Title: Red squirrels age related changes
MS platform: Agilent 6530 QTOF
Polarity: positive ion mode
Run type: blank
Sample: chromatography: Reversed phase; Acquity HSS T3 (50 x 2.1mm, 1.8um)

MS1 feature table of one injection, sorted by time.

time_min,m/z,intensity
17.70,353.232,3.7e3
17.72,172.170,1.1e4
17.72,307.189,5.8e3
17.73,143.960,7.2e3
17.74,249.177,4.2e3
17.75,235.136,4.4e3
17.75,295.158,3.6e3
17.76,263.129,2.2e4
17.76,339.179,7.0e3
17.76,83.086,6.8e3
17.76,319.087,3.2e3
17.77,436.235,1.8e4
17.77,458.217,1.6e4
17.77,281.144,3.9e3
17.80,277.108,8.0e3
17.84,344.280,8.0e3
17.84,317.175,4.9e3
17.84,267.159,3.2e3
17.84,289.142,8.5e3
17.84,295.192,7.0e3
17.84,430.318,4.4e3
17.84,249.154,4.0e3
17.86,353.230,6.7e3
17.86,139.966,3.3e3
17.87,230.249,7.5e3
17.89,940.482,3.4e3
17.91,279.157,4.9e3
17.93,414.300,1.8e4
17.93,472.304,1.1e4
17.93,488.272,4.1e3
17.94,823.669,3.3e3
17.95,731.932,4.4e3
17.95,941.196,3.4e3
17.95,940.348,3.1e3
17.96,823.300,8.4e3
17.96,823.048,6.6e3
17.96,571.280,5.0e3
17.96,285.138,4.6e3
17.96,941.182,3.6e3
17.97,823.423,7.1e3
17.97,940.912,6.2e3
17.97,823.666,3.5e3
17.99,940.772,7.5e3
17.99,940.491,5.9e3
17.99,732.043,3.9e3
18.00,940.630,7.1e3
18.00,167.013,6.8e3
18.00,941.055,5.1e3
18.00,221.153,3.5e3
18.00,823.175,8.1e3
18.00,731.819,4.7e3
18.01,822.927,3.8e3
18.01,823.676,3.7e3
18.04,479.337,5.6e3
18.04,237.150,5.6e3
18.04,409.258,5.2e3
18.05,519.330,6.5e3
18.05,731.708,3.5e3
18.05,356.280,2.2e4
18.05,277.143,7.0e3
18.05,309.134,4.3e3
18.10,280.188,3.6e3
18.12,110.009,4.4e3
18.14,267.159,5.3e3
18.17,158.998,1.1e4
18.18,392.281,3.5e3
18.25,489.247,4.9e3
18.26,387.253,9.9e3
18.26,409.235,6.4e3
18.27,143.992,3.3e3
18.30,126.978,8.5e3
18.30,237.149,3.9e3
18.31,279.157,7.6e3
18.32,149.059,6.2e3
18.33,239.163,2.1e4
18.33,199.169,4.7e3
18.34,111.117,3.8e3
18.35,172.112,9.0e3
18.35,288.159,1.3e4
18.35,287.153,9.2e3
18.35,225.147,9.2e3
18.35,310.142,7.6e3
18.36,266.153,3.8e3
18.36,185.153,3.0e3
18.37,497.346,3.8e3
18.39,97.969,6.3e3
18.39,480.213,3.2e3
18.40,347.222,1.0e4
18.40,563.247,9.5e3
18.40,382.296,3.4e3
18.41,750.414,3.1e3
18.50,655.238,3.3e3
18.50,583.256,7.1e3
18.51,273.112,5.8e3
18.52,407.241,3.5e3
18.53,195.137,1.7e4
18.53,177.127,3.5e3
18.55,601.266,6.4e3
18.55,285.104,8.5e3
18.55,254.085,5.4e3
